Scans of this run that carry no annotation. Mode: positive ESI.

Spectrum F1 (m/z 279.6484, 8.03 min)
# large
86.0975	181.0270	240.1001
# medium
100.9923	104.1093	124.9962	137.1316	162.9474	175.1470	175.1733	180.9597	184.0740	185.9329	224.1116	237.0614	241.1023	270.8373	278.1235

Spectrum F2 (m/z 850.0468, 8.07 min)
# large
808.0121
# medium
184.0761
# small
227.9293	245.9350	291.0281	317.9391	359.9594	458.2553	471.9685	476.7908	484.3642	563.9746	565.3206	675.9750	729.8547	735.0154	809.0150	810.0039

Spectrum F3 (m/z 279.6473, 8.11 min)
# large
104.1078	184.0743
# medium
81.0724	86.0984	112.9923	118.9236	125.0008	136.9321	154.9455	162.9479	167.0468	210.9663	240.0994	271.1442
# small
95.0877	131.0017	192.9588	198.9699

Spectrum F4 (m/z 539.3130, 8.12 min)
# large
104.1083	483.2480	539.3125
# medium
146.9835	184.0745
# small
86.0981	105.1117	125.0014	162.9483	240.0997	319.1953	337.2046	337.2736	473.1967	484.2514	502.3288	503.3346	509.7763

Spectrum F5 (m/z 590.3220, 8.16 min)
# large
104.1087	531.2481	590.3220
# medium
86.0969	532.2464	587.3105
# small
141.0257	146.9817	162.9476	180.9629	184.0758	240.1012	319.1962	368.2006	407.2617	533.2562	587.8284	588.3050

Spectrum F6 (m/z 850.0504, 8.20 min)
# large
184.0738	807.9987
# medium
104.1097	850.0480
# small
86.1004	175.9957	342.2799	348.9758	351.2336	479.3394	542.3290	567.3291	781.8311	807.9121	809.0009	846.4799	846.5626	848.0784

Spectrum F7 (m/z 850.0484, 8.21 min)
# large
808.0009
# medium
104.1090	184.0762
# small
262.0919	286.1130	299.9311	319.9345	374.6933	391.9379	428.2468	447.2278	518.0659	526.7936	675.9227	680.7211	730.1665	809.0040	850.0604

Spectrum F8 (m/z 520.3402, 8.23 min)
# large
184.0742	518.3222	520.3390
# medium
104.1092	146.9825	313.2746	459.2486
# small
86.0987	105.1106	125.0008	166.0644	185.0789	314.2763	337.2381	337.2725	460.2535	502.3336	503.3308

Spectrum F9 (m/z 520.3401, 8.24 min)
# large
184.0746	518.3253	520.3396
# medium
104.1079	146.9821	313.2751	459.2475
# small
86.0980	105.1136	124.9997	151.1532	185.0777	314.2791	337.2737	460.2642	478.3321	502.3336	518.4855

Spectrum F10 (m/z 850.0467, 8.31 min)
# large
807.9954
# medium
184.0743	850.0557
# small
185.9494	208.9266	227.9263	245.9361	299.9343	323.6581	431.1839	449.1959	478.3397	543.9674	697.3593	792.4279	808.9839	809.0157	848.4621

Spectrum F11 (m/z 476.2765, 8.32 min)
# large
433.2331	476.2735
# medium
195.0021	313.2763	415.2246
# small
86.0981	120.0857	151.1147	184.9731	185.0107	219.0428	264.8757	317.2106	360.4246	364.9704	430.7498	434.2360	463.2787

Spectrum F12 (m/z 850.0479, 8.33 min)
# large
807.9999
# medium
184.0767	809.0076
# small
175.1566	175.9889	185.0777	227.9269	236.9579	313.2754	325.1218	376.1076	642.6104	675.9697	695.9861	799.4775	846.5534	848.4668	850.0540

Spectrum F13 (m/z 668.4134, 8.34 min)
# large
184.0749
# medium
632.3919	668.4081
# small
86.0967	89.0592	104.1081	124.9996	185.0777	186.0815	339.1692	477.2407	632.3311	633.3967	634.3979	650.3907	650.4334	651.3884	666.3831

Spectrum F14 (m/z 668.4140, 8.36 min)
# large
184.0739
# medium
632.3932
# small
86.0992	104.1116	125.0012	185.0788	340.0914	496.3393	518.3284	557.8447	632.2695	632.3262	633.4011	634.4031	650.3986	651.4343	666.4021	668.4154

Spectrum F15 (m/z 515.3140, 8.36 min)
# large
104.1082	515.3137
# medium
459.2482
# small
86.0985	125.0005	146.9827	162.9465	180.9593	184.0746	198.9686	210.9728	240.1010	313.2757	460.2518	478.2615	478.3288	479.3311	485.7733

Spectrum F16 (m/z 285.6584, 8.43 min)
# large
75.0463	86.0981	99.9892	103.0754	112.9919	151.1142	154.9435	155.0804	156.1384	159.0601	184.0706	192.9595	197.0523	209.8937	224.1052	228.9824	243.1379	279.1359

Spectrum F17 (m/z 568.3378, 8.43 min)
# large
104.1095	184.0742	568.3376
# medium
146.9875	180.9583	198.0583	313.2635	468.1886	509.2568	565.2888	566.3472
# small
123.0921	263.1293	285.0917	328.1165	336.1950	345.1515	444.2417

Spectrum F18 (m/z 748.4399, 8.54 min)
# large
184.0742
# medium
748.4314
# small
125.0010	144.0685	185.0775	189.0190	239.2349	265.1015	288.7417	367.1880	389.2485	712.4094	713.4212	714.4418	729.3834	733.3616	746.4230	746.4649

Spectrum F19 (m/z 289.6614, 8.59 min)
# large
240.1004	256.0027
# medium
81.0709	86.0955	95.0872	104.1087	121.1012	166.0646	170.9176	181.0303	184.0732	188.9274	196.9281	237.9929	252.9551	257.0077	270.9606	280.1380

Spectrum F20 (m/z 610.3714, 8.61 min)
# large
184.0745	610.3704
# small
86.0981	104.1063	125.0006	185.0774

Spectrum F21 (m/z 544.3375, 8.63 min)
# large
544.3361
# medium
184.0735	339.2896	485.2660	486.2658	507.4986
# small
133.0896	199.0345	217.0995	372.6995	425.2758	440.7051	441.7343	466.9507	500.4702	525.6057	541.8287	542.3266

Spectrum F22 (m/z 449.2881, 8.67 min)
# large
449.2905
# small
123.0825	166.0602	167.0271	184.0782	201.0486	203.0899	234.0950	240.9848	275.1001	288.8236	341.1812	356.1603	363.7021	390.8457	395.2105	395.6503	400.6808

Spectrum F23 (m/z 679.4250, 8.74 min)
# large
184.0744	341.1795	359.1907
# medium
343.2247	360.1927	377.2016	661.4175	679.4312
# small
124.9995	342.1815	344.2259	361.1964	378.2038	632.3914	633.3940	643.4025	644.4032	662.4140

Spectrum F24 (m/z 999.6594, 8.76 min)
# large
341.1788	359.1904	679.4246
# medium
342.1841	360.1915	377.2018	661.4142	680.4280
# small
184.0751	247.0690	343.1883	345.1718	361.1984	365.2080	378.2043	643.4083	662.4185	681.4341

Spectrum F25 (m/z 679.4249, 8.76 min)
# large
184.0745	359.1903
# medium
341.1792	377.2003	632.3927
# small
86.0974	125.0010	185.0772	342.1849	343.2263	344.2271	360.1942	360.6938	633.3970	643.4056	661.4128	662.4168	679.4211

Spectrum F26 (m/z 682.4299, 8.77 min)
# large
184.0748
# medium
632.3912
# small
86.0961	104.1077	125.0018	185.0784	341.1777	342.1777	343.2253	344.2257	359.1870	360.1938	360.6946	365.2047	377.1974	633.3945	634.3893	682.4272

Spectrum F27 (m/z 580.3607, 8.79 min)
# large
184.0751	580.3602
# small
86.0977	125.0020	125.0900	162.0244	166.0597	185.0768	186.0877	253.0751	285.1355	370.6753	407.1177	417.1658	514.7101	532.0681	543.1400	560.2653

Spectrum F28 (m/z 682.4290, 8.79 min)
# large
184.0744
# medium
632.3977
# small
86.0978	125.0002	185.0772	186.0873	200.9221	222.0112	320.9774	343.2252	365.2213	394.1811	547.6761	590.5637	633.3942	664.4149	680.4167	682.4291

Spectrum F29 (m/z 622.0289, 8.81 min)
# large
622.0292
# small
184.0746	227.9282	229.9207	245.9361	269.9346	287.9480	289.9441	290.9276	331.9529	339.2895	351.9574	373.9591	455.9788	475.9905	540.0094	558.0204	602.3493

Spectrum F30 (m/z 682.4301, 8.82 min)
# large
184.0753
# medium
632.3878
# small
125.0025	133.0863	184.0495	185.0871	186.0888	203.0759	341.1953	343.2219	344.2227	359.1935	364.2583	394.0592	478.1530	622.0158	633.4004	680.4111

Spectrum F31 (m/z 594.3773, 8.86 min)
# large
184.0745	594.3767
# small
86.0977	125.0022	185.0783

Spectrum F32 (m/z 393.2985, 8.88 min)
# large
393.2998
# small
75.0290	128.0641	139.0048	167.0510	176.9992	184.0740	189.0208	193.0841	199.0257	231.0472	241.0306	258.8734	267.1256	271.1291	281.1718	301.1349	365.7165

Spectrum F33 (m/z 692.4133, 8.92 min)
# large
184.0740
# medium
692.4147
# small
86.0992	125.0017	184.0191	185.0777	186.0782	212.0915	215.0600	238.9029	345.1407	356.1835	430.7108	515.2879	644.3975	645.3870	646.4086	690.4089

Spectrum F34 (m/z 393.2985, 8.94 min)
# large
393.2992
# small
89.0629	90.0945	123.0919	151.0051	184.0763	198.0125	225.0451	240.1115	251.0648	254.9949	260.9712	317.0984	347.1877	357.0314	369.0775	370.7066	377.2191

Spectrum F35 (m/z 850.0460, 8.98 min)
# large
184.0754	807.9959
# medium
809.0093
# small
125.0007	194.9704	200.9734	216.9541	240.0109	355.1849	378.1776	468.7332	490.9368	504.3582	646.2993	846.4869	846.5567	848.5046	850.0413

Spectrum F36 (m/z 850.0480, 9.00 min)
# large
184.0753	808.0038
# medium
104.1087	809.0011
# small
134.0938	159.0158	166.0624	183.9504	227.9361	451.9514	460.9823	478.3453	619.9132	675.9774	809.9948	846.5095	847.5128	848.4813

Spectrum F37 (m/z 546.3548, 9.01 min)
# large
546.3525
# medium
146.9823	341.3069	487.2779
# small
86.0981	104.1069	184.0703	185.0817	285.2865	332.1077	342.3109	342.3347	359.2472	419.2578	488.2882	526.4916	543.3453	543.8438

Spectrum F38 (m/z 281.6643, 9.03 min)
# large
125.0010	240.1050
# medium
84.9580	86.0971	97.9905	106.0491	127.0774	143.0738	166.0648	179.0697	186.0779	205.0789	223.0942	229.1504	238.0655	240.0339	265.2165	266.2181

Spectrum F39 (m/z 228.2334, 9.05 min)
# large
228.2340
# small
102.0955	128.9525	140.0484	141.0924	141.9340	141.9906	146.9210	146.9524	148.0925	151.9946	158.0016	164.9438	165.9579	181.9637	186.9574	187.0273	213.9422

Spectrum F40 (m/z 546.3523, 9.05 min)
# large
546.3520
# medium
146.9828	184.0742	341.3029	487.2845	544.3460
# small
85.1008	121.1013	125.0596	169.0898	185.1185	223.1384	235.1301	337.2707	376.6839	424.1211	440.2975	493.1510

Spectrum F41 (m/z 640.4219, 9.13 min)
# large
184.0745	480.2764
# medium
126.0229	355.2630	481.2869	638.4060	638.4364	640.4167
# small
159.1202	185.0773	213.1671	337.2612	338.2565	462.2654	463.2744	482.2867	498.2921	637.3938

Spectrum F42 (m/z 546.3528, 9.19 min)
# large
104.1083	546.3531
# medium
487.2783	543.3431	543.8474
# small
85.1028	86.0981	146.9836	162.9467	184.0759	341.3049	443.2554	488.2866	489.2960	506.3638	513.8090	544.3475	544.8488

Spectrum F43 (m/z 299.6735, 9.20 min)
# large
184.0762
# medium
104.1074	112.9917	118.9233	125.0039	136.9321	164.0556	181.1613	206.8244	210.1536	210.9693	228.9805	257.2501	275.0789	290.8181	291.1751
# small
131.0005	235.1330

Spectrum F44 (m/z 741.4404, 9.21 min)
# large
741.4398
# medium
184.0746
# small
104.1116	125.0006	156.0719	186.0799	339.2022	375.1725	403.1931	435.3046	463.1682	478.3452	503.1101	546.3569	561.3835	737.4923	738.4423	738.5156

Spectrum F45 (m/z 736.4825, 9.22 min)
# large
184.0739	736.4805
# medium
104.1080
# small
137.0605	185.0773	277.2139	355.2328	368.2370	481.6767	578.8531	589.2795	672.2070	684.4263	719.4569	733.4747	734.4133	734.4608	734.5834

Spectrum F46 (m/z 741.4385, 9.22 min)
# large
741.4424
# medium
184.0749
# small
104.1083	125.0002	140.0698	205.1006	227.0924	478.3298	487.2791	524.3768	561.3727	671.3610	694.7545	696.4670	737.4957	738.4370	738.4878	739.4166

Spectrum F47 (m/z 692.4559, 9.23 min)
# large
184.0742
# medium
692.4570
# small
104.1090	125.0004	133.0849	135.0852	166.0654	172.1211	233.1879	239.0586	278.9651	337.2054	361.1808	447.2116	598.3090	688.4329	689.4190	690.4350

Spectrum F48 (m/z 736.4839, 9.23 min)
# large
184.0740
# medium
736.4915
# small
104.1077	124.9983	185.0812	191.1122	199.0584	205.1106	233.1951	271.1179	291.8073	309.2852	475.2319	606.7377	642.9610	734.4378	734.4658	734.5715

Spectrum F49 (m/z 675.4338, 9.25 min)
# large
184.0746
# small
89.0649	123.1195	125.0028	133.0865	168.0117	185.0777	213.0486	233.1975	277.2208	295.1893	488.7832	497.2286	535.3122	570.7557	647.4251	663.2527	675.4428

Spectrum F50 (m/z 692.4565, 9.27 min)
# large
184.0737
# medium
692.4589
# small
86.0981	89.0638	107.0745	121.0666	123.0820	125.0008	193.1360	233.1887	371.1527	550.3928	625.3433	688.4171	689.4325	689.7122	690.3648	690.4294

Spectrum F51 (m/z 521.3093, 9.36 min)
# large
521.3073
# medium
184.0735
# small
86.0976	104.1083	105.1120	123.0431	125.0019	183.0760	254.1992	287.1101	341.3077	440.7519	451.4962	465.2578	467.6926	467.7544	506.3581	507.4922

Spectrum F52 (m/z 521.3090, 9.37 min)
# large
521.3082
# medium
184.0755
# small
104.1077	123.0940	125.0007	170.0894	185.0729	239.0654	319.2405	339.9767	341.3094	360.2108	381.1779	389.2072	409.1725	431.1027	475.3071	518.3621

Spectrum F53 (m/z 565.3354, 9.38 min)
# large
565.3344
# small
86.0622	133.0818	184.0749	211.1532	213.0060	283.0291	313.0245	337.2118	339.2299	414.2583	478.3398	511.0167	518.2276	520.2371	536.2442	552.3012	556.3584

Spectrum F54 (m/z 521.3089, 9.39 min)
# large
184.0736	521.3092
# medium
104.1079
# small
109.0994	185.0303	185.0795	225.0482	229.9258	254.0250	302.0188	414.6876	420.7453	433.1570	474.9503	475.3065	486.2934	492.1588	506.3709

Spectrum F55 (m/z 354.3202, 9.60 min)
# large
331.3038
# medium
332.3091
# small
75.0288	85.1040	99.0661	109.0474	111.1195	127.0975	147.0865	169.0052	186.9725	207.1808	295.1807	302.1457	304.2773	313.2952	319.2209	340.0370

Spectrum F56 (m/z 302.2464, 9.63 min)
# large
302.2442
# small
91.0530	133.9718	152.1152	160.9898	212.8685	227.0531	231.0651	244.8804	248.8628	263.9170	265.2122

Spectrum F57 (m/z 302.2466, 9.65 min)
# large
302.2510
# medium
290.1666
# small
82.9511	153.1624	155.9724	169.9557	172.9792	173.1284	176.1237	195.1018	215.0240	220.7661	220.8358	231.0545	258.8632	261.0726	282.8992

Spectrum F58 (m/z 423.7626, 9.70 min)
# large
423.7637
# medium
184.0725	269.1121	333.1789	351.1889	369.1967	387.2069
# small
86.0972	151.0092	163.0143	223.1035	229.0745	241.1161	247.0832	287.1109	352.1960	370.2020	419.2512

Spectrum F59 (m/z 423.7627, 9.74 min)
# large
369.1941	387.2032	423.7626
# medium
86.0958	104.1096	125.0004	163.0219	184.0698	211.0642	229.0767	247.0859	333.1820	336.2214	343.2033	351.1911	352.1937
# small
201.0421	212.0663

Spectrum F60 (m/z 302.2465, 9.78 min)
# large
302.2455
# small
91.0527	95.0918	123.0774	130.9462	194.0907	212.2470	224.0813	254.1582	259.0433	273.2950	285.0559	298.8369	300.2901

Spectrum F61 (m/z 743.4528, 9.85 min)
# large
743.4497
# medium
133.0880	184.0734	309.2792
# small
81.0715	87.0452	89.0585	125.0012	177.1156	221.1413	337.2047	341.1807	681.3762	700.0398	740.4322	740.9550	741.4456	741.5031

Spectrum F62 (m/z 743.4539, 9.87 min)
# large
743.4450
# medium
184.0746	309.2789
# small
86.0991	87.0450	89.0621	133.0888	221.1367	310.2843	331.1835	393.2034	437.2350	732.4345	733.4728	740.4390	740.9659	741.4491	741.9419

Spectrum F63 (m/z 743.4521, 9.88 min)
# large
309.2785	743.4500
# medium
184.0736	741.4465
# small
87.0426	89.0635	133.0885	177.1131	243.1389	310.2818	603.5280	681.3721	699.4521	700.9721	732.4579	733.4581	740.4420	741.9476

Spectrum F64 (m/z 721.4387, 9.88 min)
# large
184.0744	721.4343
# medium
309.2805	718.4615	719.4672
# small
87.0456	89.0626	124.9958	133.0861	135.1186	177.1144	247.2527	478.3273	499.7101	696.4042	701.6924	718.9329	719.4053

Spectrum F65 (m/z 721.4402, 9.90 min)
# large
184.0739	721.4359
# medium
309.2804	310.2793	718.4590
# small
87.0462	89.0618	125.0005	133.0848	177.1138	185.0713	221.1394	233.0746	371.2328	372.2318	461.2351	718.9300	719.4698

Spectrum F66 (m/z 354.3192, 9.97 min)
# large
264.2686	331.3038
# medium
117.0727	184.0733	265.2722	313.2860	332.3081
# small
77.0080	97.1029	99.0625	104.1099	131.0916	175.1519	251.2646	295.2841	314.2984	337.2928	349.3142

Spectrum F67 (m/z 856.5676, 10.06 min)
# large
184.0745
# small
86.0982	125.0015	141.1673	185.0786	283.0209	359.1099	422.2362	599.5003	673.4718	824.4982	840.5662	842.5754	852.5380	853.5263	853.5852	854.5536	856.5748

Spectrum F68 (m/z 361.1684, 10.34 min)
# large
359.1655
# medium
90.9476	134.9897	137.9606	154.9629	170.9945	171.0360	172.9917	182.9895	184.0026	189.0067	215.0190	225.0327	231.0826	241.0698	247.0589	304.2591	341.1621

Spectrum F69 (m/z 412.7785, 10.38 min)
# large
337.2043
# medium
137.0572	319.1971	338.2084	411.1989
# small
95.0843	181.0471	184.0694	186.0134	311.1709	323.1830	345.2108	353.2211	355.2272	360.2610	376.1723	377.3312	381.2232

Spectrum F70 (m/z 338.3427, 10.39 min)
# large
338.3412
# medium
135.1171	152.9973	174.9928	189.0050	282.2747	321.3164
# small
83.0858	109.1038	151.0052	170.9992	172.9906	199.0273	209.0551	225.0373	267.0891	303.3094	335.1511

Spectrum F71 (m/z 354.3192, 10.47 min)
# large
99.0643	264.2715	331.3038	354.3169
# medium
75.0277	77.0064	101.0439	129.0783	135.0851	147.0835	184.0745	185.0767	230.1397	313.2918	314.2928	332.3020	332.3283	333.2958

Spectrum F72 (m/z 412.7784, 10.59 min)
# large
337.2073
# medium
184.0715	319.1853	338.2113	339.2199	411.1996	412.7782
# small
124.9996	131.0711	137.0570	149.0578	159.0829	197.0712	241.0455	355.2337	365.2409	371.4534	410.7586

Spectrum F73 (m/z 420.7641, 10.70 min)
# large
335.1685	337.1681
# medium
86.0981	124.9999	163.0183	184.0755	184.9881	199.0220	205.0184	333.1564	334.1599	336.1683	338.1705	359.1467
# small
137.0596	169.0345	171.0000	227.0486

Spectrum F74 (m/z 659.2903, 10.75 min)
# large
659.2899
# small
155.0647	167.0388	171.0148	184.0766	240.0090	241.1012	246.1518	255.1301	279.1281	287.2781	331.1028	365.1564	383.2037	461.1956	506.3603	523.3297	638.3090

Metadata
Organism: Mus musculus
Acquired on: maXis 4G
Preparation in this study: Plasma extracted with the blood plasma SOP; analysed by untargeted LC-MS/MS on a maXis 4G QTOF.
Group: germ-free mouse
Data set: Nobel twin study blood plasma
